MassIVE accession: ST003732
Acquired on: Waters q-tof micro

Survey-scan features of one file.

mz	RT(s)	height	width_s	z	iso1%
326.379	370	1.4e3	6	-	-
368.321	370	1.3e3	3	-	-
367.322	370	7.5e3	3	1	23
631.567	370	3.5e3	4	1	45
600.590	370	1.8e3	3	-	-
762.598	370	1.4e3	8	1	73
732.587	370	3.9e3	3	-	-
876.651	370	3.9e3	3	1	60
694.640	370	2.1e3	2	-	-
649.569	370	1.4e3	3	-	-
666.604	371	9.9e3	3	1	54
687.533	371	6.7e3	3	1	47
1200.076	371	3.2e3	3	-	-
664.521	371	1.5e3	1	-	-
830.711	371	4.4e3	2	1	40
688.557	371	2.0e3	3	-	-
605.550	371	1.2e4	5	-	-
852.684	371	3.5e3	3	1	44
607.556	371	1.8e3	3	-	-
636.637	371	1.7e3	1	-	-
1174.050	371	1.5e3	3	-	-
722.513	371	1.4e3	4	-	-
668.618	371	5.4e3	5	-	-
780.670	371	4.0e3	2	1	45
908.652	371	2.4e3	1	-	-
934.655	371	1.5e3	2	-	-
866.663	372	8.8e3	4	1	51
798.683	372	8.6e3	2	1	52
829.706	372	4.8e3	1	-	-
960.664	372	1.8e3	4	1	46
836.639	372	1.4e3	2	-	-
632.634	372	5.5e3	2	-	-
876.637	372	2.6e3	2	-	-
690.683	372	1.6e3	2	-	-
606.554	372	5.0e3	5	-	-
928.751	372	2.2e3	2	1	49
654.616	372	1.7e3	2	1	63
713.533	372	1.6e3	4	-	-
597.545	372	2.9e3	2	1	45
827.710	372	1.7e3	4	-	-
339.291	372	8.9e3	5	1	22
760.619	372	4.6e3	3	-	-
633.636	372	1.8e3	2	-	-
918.692	373	2.5e3	3	1	65
623.556	373	3.6e3	2	-	-
773.277	373	1.7e3	3	-	-
648.455	373	1.7e3	2	-	-
916.678	373	1.7e3	2	-	-
1074.789	374	2.6e3	2	1	61
879.707	374	2.5e3	2	1	45
817.724	374	1.6e3	3	-	-
774.269	374	1.4e3	3	-	-
863.695	374	5.6e3	1	1	55
666.608	374	2.9e3	2	-	-
636.633	374	2.1e3	3	-	-
996.733	374	1.9e3	2	-	-
786.626	374	1.4e3	2	-	-
825.691	374	1.4e3	2	-	-
803.701	374	6.0e3	3	1	49
637.628	374	1.3e3	5	-	-
977.627	374	2.0e3	2	-	-
1044.611	374	1.6e3	2	-	-
974.754	375	5.3e3	2	1	59
863.703	375	4.0e3	2	1	78
818.442	375	1.6e3	2	-	-
819.508	375	1.5e3	3	-	-
819.197	375	2.6e3	2	-	-
819.349	375	2.4e3	2	-	-
902.621	375	1.6e3	2	-	-
819.585	375	1.5e3	2	-	-
924.609	375	3.9e3	3	-	-
864.714	375	1.7e3	1	-	-
838.135	375	1.5e3	2	-	-
810.632	375	1.3e3	5	-	-
854.699	375	6.6e3	4	1	50
843.657	375	5.4e3	4	-	-
976.623	375	3.9e3	4	-	-
867.658	376	1.8e3	2	-	-
636.627	376	1.7e3	1	-	-
656.589	376	1.4e3	3	-	-
893.685	376	1.3e3	4	-	-
647.460	376	1.5e3	3	-	-
867.694	376	3.2e3	2	-	-
878.694	377	2.9e3	3	-	-
863.713	377	1.7e3	1	-	-
923.731	377	1.4e3	2	-	-
1024.774	378	4.7e3	2	1	73
184.074	378	4.2e3	6	-	-
973.657	378	2.4e3	2	1	62
892.674	378	1.5e3	4	-	-
612.607	378	1.4e3	3	-	-
790.668	378	4.0e3	3	1	63
692.665	378	7.6e3	2	1	53
878.661	378	4.1e3	4	1	68
872.692	378	1.5e3	2	-	-
850.634	379	2.5e3	2	1	46
674.641	379	2.8e3	1	1	43
760.582	379	2.2e3	7	1	69
791.562	379	1.8e3	4	-	-
858.696	379	1.6e3	3	-	-
974.758	379	8.3e3	7	1	59
856.629	379	1.9e3	1	-	-
904.711	379	1.9e3	3	-	-
852.647	380	8.6e3	3	-	-
689.597	380	1.6e3	1	-	-
948.742	380	4.9e3	4	1	75
905.695	380	2.4e3	2	-	-
326.381	380	1.5e3	3	-	-
709.516	380	1.5e3	7	-	-
838.703	380	5.5e3	3	1	29
922.723	380	3.6e3	4	1	53
656.566	380	1.7e3	3	1	38
671.538	381	3.5e3	2	1	49
634.582	381	1.5e3	2	-	-
680.667	381	1.0e4	2	1	58
860.692	381	2.5e3	5	1	53
615.568	381	1.6e3	2	-	-
655.567	381	4.5e3	2	-	-
666.647	381	1.9e3	2	-	-
880.714	381	6.1e3	3	1	52
633.578	381	2.7e3	3	-	-
802.633	382	1.1e4	3	1	54
1050.790	382	5.3e3	3	1	74
840.652	382	2.2e3	3	-	-
824.616	382	2.2e3	3	1	47
226.953	382	1.5e3	4	-	-
824.603	382	1.7e3	2	1	58
708.511	382	3.0e3	13	-	-
838.712	383	1.4e3	3	-	-
858.695	383	7.0e3	3	1	51
976.766	383	2.1e3	3	-	-
884.711	384	6.6e3	3	1	48
870.750	384	3.6e3	2	1	60
843.727	384	3.0e3	3	1	56
760.586	384	2.1e3	7	-	-
855.705	384	1.9e3	2	-	-
897.710	384	1.6e3	3	1	28
972.744	384	3.0e3	3	1	45
881.700	384	1.4e3	1	-	-
870.736	385	2.6e3	1	-	-
686.577	385	1.9e3	3	-	-
896.703	385	1.6e3	2	-	-
633.636	385	1.4e3	3	-	-
682.589	385	1.3e3	1	-	-
829.710	385	4.5e3	3	-	-
681.584	385	1.9e3	2	-	-
697.554	386	1.9e3	2	1	53
721.508	386	3.7e3	18	-	-
831.584	386	1.4e3	2	1	63
949.751	386	1.5e3	3	1	49
820.718	386	1.5e3	2	-	-
832.683	387	6.4e3	3	1	38
694.681	387	4.6e3	2	1	42
828.676	387	3.0e3	4	-	-
948.740	387	2.4e3	3	-	-
839.697	387	3.9e3	3	1	53
1026.786	387	3.3e3	3	1	62
856.716	387	3.4e3	4	1	47
857.735	387	2.0e3	1	-	-
802.675	387	1.7e3	2	-	-
946.727	388	5.5e3	2	1	56
706.677	388	1.6e3	2	-	-
884.715	388	1.4e3	2	-	-
648.630	388	3.6e3	2	-	-
721.498	388	2.3e3	3	-	-
790.685	388	2.2e3	2	1	66
676.657	388	1.6e3	3	-	-
760.597	388	1.5e3	2	-	-
709.519	388	1.4e3	2	-	-
670.612	389	6.5e3	2	1	46
686.587	389	4.1e3	2	-	-
880.715	389	3.1e3	3	1	71
630.618	389	4.4e3	2	-	-
828.646	389	1.3e3	2	-	-
649.632	389	2.0e3	3	-	-
722.511	389	1.8e3	12	-	-
922.722	389	2.7e3	3	1	61
186.222	389	1.7e3	9	-	-
662.585	390	7.0e3	2	1	48
682.684	390	4.1e3	1	1	56
826.659	390	2.0e3	2	-	-
851.698	390	1.9e3	3	-	-
644.632	390	2.4e3	2	-	-
673.634	390	2.4e3	3	-	-
827.661	390	2.1e3	3	-	-
662.641	390	1.6e3	2	1	37
852.688	390	2.4e3	3	1	44
700.599	390	2.2e3	3	1	49
668.662	390	2.0e3	2	1	41
684.626	391	3.9e3	3	1	45
629.562	391	1.8e3	2	-	-
1076.804	391	4.1e3	3	1	66
760.593	391	1.8e3	3	-	-
623.481	391	9.7e3	2	1	44
643.577	391	6.8e3	3	1	48
367.336	391	5.8e3	2	1	28
630.582	392	7.5e3	3	1	42
385.347	392	6.0e3	2	1	26
607.505	392	4.6e3	2	1	39
658.603	392	2.4e3	1	-	-
1052.803	392	1.8e3	3	1	60
974.755	392	1.7e3	3	-	-
975.775	392	1.4e3	2	-	-
786.633	392	2.0e3	2	1	49
688.616	392	1.4e3	2	-	-
814.712	393	2.7e3	3	-	-
836.699	393	3.5e3	2	1	54
301.143	393	1.5e3	6	-	-
618.619	393	6.7e3	3	1	48
948.742	393	6.0e3	4	1	67
674.583	393	5.7e3	3	1	39
647.537	393	1.9e3	1	-	-
816.653	393	1.4e3	3	-	-
636.629	393	4.4e3	2	1	46
694.684	393	3.3e3	3	-	-
774.672	394	2.0e3	3	1	58
818.661	394	1.6e3	2	-	-
689.548	395	3.2e3	5	1	40
631.564	395	4.0e3	5	1	55
846.295	395	3.7e3	3	1	72
715.566	395	2.8e3	3	1	42
807.590	395	1.8e3	3	-	-
817.642	395	1.5e3	3	-	-
896.708	395	1.4e3	2	-	-
1014.800	395	1.4e3	2	-	-
894.696	395	5.5e3	5	-	-
673.572	395	5.1e3	3	-	-
920.709	395	4.3e3	3	1	59
699.589	395	3.8e3	2	1	55
609.579	395	2.1e3	4	-	-
633.576	395	1.8e3	2	1	29
650.646	395	2.8e3	2	1	53
690.553	395	1.6e3	4	-	-
988.695	395	1.3e3	2	-	-
338.342	395	2.8e3	32	-	-
760.639	395	2.8e3	3	-	-
787.659	395	1.8e3	2	-	-
668.619	396	2.9e3	4	1	37
591.578	396	1.8e3	2	-	-
1000.781	396	1.5e3	2	1	70
313.275	396	9.8e3	2	1	18
765.606	396	2.2e3	1	-	-
791.611	396	2.2e3	3	-	-
1188.140	396	2.2e3	2	-	-
608.574	396	1.6e3	2	-	-
781.568	396	1.3e3	3	1	70
583.567	396	1.1e4	2	1	40
621.523	396	1.1e4	3	1	42
1188.105	396	5.1e3	2	1	97
791.624	396	2.0e3	2	-	-
788.662	396	1.9e3	3	-	-
786.644	396	1.9e3	1	-	-
826.710	396	1.9e3	1	1	74
761.642	396	1.8e3	1	1	36
880.684	396	1.4e3	3	1	82
664.457	396	2.6e3	26	-	-
944.715	396	1.4e3	2	-	-
1026.788	397	3.0e3	3	1	65
1078.820	397	2.5e3	3	-	-
673.564	398	3.1e3	2	1	52
869.723	398	1.8e3	4	-	-
647.553	398	5.0e3	5	1	43
663.533	398	4.1e3	3	1	34
642.602	398	1.4e3	1	-	-
868.677	398	5.1e3	3	1	49
950.758	398	4.2e3	4	1	62
895.698	398	3.1e3	6	-	-
875.722	398	2.2e3	6	-	-
1079.821	398	2.1e3	3	-	-
657.576	398	1.6e3	2	1	58
668.612	398	1.4e3	1	1	41
849.703	398	2.3e3	2	-	-
686.640	398	1.5e3	3	-	-
962.681	399	1.6e3	2	-	-
664.662	399	1.6e3	2	1	42
1052.805	399	8.6e3	3	1	72
692.705	400	1.4e3	3	-	-
832.699	400	3.8e3	2	1	50
634.649	400	2.6e3	3	-	-
705.540	400	1.9e3	2	-	-
833.588	400	1.4e3	3	1	40
715.586	401	4.9e3	3	-	-
741.599	401	4.3e3	6	1	49
817.614	401	1.4e3	3	-	-
757.574	401	7.0e3	3	1	51
777.676	401	1.4e3	2	1	52
1025.775	401	1.4e3	3	-	-
710.631	401	7.1e3	2	1	46
731.560	401	6.9e3	2	1	48
736.645	401	6.9e3	3	1	53
684.613	401	3.0e3	3	-	-
738.661	401	2.6e3	3	-	-
751.655	401	1.6e3	2	1	43
1024.773	401	1.9e3	3	-	-
878.813	402	2.7e3	2	1	64
716.585	402	1.9e3	2	-	-
698.643	402	8.3e3	3	1	53
856.679	402	3.0e3	3	1	61
715.611	402	2.8e3	2	1	44
879.806	402	1.4e3	2	-	-
676.660	402	3.9e3	3	-	-
721.506	402	3.5e3	11	1	56
818.708	402	2.7e3	2	-	-
708.512	402	2.4e3	3	-	-
660.628	402	2.3e3	3	-	-
865.717	402	2.0e3	2	1	57
658.652	402	5.8e3	3	1	44
714.617	402	4.8e3	2	-	-
734.714	402	2.9e3	2	-	-
638.645	402	2.7e3	3	-	-
819.694	403	1.3e3	2	-	-
880.677	403	1.4e3	3	1	66
301.141	403	1.3e3	7	-	-
1078.821	403	2.2e3	3	1	66
767.615	403	1.6e3	3	-	-
762.660	404	3.1e3	3	1	57
783.591	404	2.7e3	3	-	-
764.673	405	1.8e3	7	1	41
711.635	405	1.5e3	2	-	-
550.591	405	2.9e3	2	1	36
694.682	405	5.4e3	2	1	52
658.651	406	2.9e3	1	-	-
723.736	406	1.8e3	2	-	-
852.726	406	2.0e3	2	-	-
912.741	406	3.5e3	2	1	60
722.508	406	1.9e3	6	-	-
874.655	406	1.6e3	3	1	43
658.642	406	2.0e3	3	-	-
857.668	406	1.6e3	2	-	-
924.742	407	2.7e3	2	1	65
873.646	407	2.1e3	2	-	-
1001.779	407	2.0e3	2	-	-
857.684	407	1.5e3	3	-	-
789.674	407	1.6e3	3	-	-
288.921	407	1.4e3	4	-	-
1000.769	407	2.3e3	2	-	-
855.662	407	1.5e3	3	-	-
871.629	408	1.4e3	1	1	85
862.714	408	3.1e3	3	-	-
976.770	408	1.8e3	3	-	-
809.607	408	1.5e3	1	-	-
1054.822	408	3.7e3	3	1	60
226.952	409	2.1e3	22	-	-
812.675	409	1.4e3	4	-	-
886.727	409	6.1e3	3	1	62
860.711	409	5.9e3	2	1	51
858.730	410	2.8e3	5	-	-
974.760	410	2.1e3	1	1	56
789.688	410	2.5e3	2	-	-
754.692	411	6.6e3	3	-	-
678.676	411	6.4e3	2	1	42
771.573	411	7.0e3	3	1	46
699.055	411	4.7e3	1	-	-
664.456	411	3.5e3	7	-	-
790.561	411	2.2e3	5	1	62
698.869	411	3.7e3	2	-	-
1016.795	411	1.4e3	2	-	-
755.692	411	3.5e3	2	1	29
1016.805	411	1.4e3	2	-	-
814.692	412	1.6e3	2	1	65
750.652	412	1.4e3	3	1	53
1081.834	412	1.9e3	3	1	33
326.379	413	1.5e3	5	-	-
832.716	413	4.7e3	3	1	50
859.739	413	1.8e3	1	-	-
710.713	414	7.6e3	2	1	54
920.310	414	3.1e3	3	1	82
691.611	414	2.1e3	2	1	66
1002.783	414	2.0e3	5	1	79
690.616	414	7.4e3	2	1	39
721.506	414	2.6e3	2	-	-
788.671	414	5.0e3	5	1	76
696.692	414	2.1e3	3	-	-
924.736	414	1.7e3	3	1	31
887.690	414	8.3e3	3	1	63
885.673	414	3.9e3	3	1	65
901.645	414	3.3e3	3	1	83
197.081	414	2.3e3	2	-	-
976.773	415	6.5e3	2	1	61
1028.805	415	2.2e3	4	1	89
722.508	416	1.8e3	4	1	40
1054.822	417	4.0e3	3	1	76
814.694	417	2.3e3	3	-	-
647.653	417	2.0e3	2	1	29
923.751	417	1.5e3	3	-	-
686.643	417	4.8e3	2	-	-
702.614	417	3.4e3	3	-	-
948.742	417	2.8e3	3	1	72
722.520	417	1.7e3	3	-	-
687.636	417	1.7e3	3	1	50
743.597	417	3.0e3	2	-	-
664.661	417	3.0e3	2	-	-
708.499	417	1.9e3	2	-	-
952.774	417	9.5e3	5	1	58
646.648	417	3.4e3	3	-	-
727.625	417	3.2e3	2	-	-
835.620	417	2.8e3	3	1	44
819.650	417	1.8e3	2	1	52
903.761	417	1.7e3	2	-	-
722.708	417	1.4e3	1	-	-
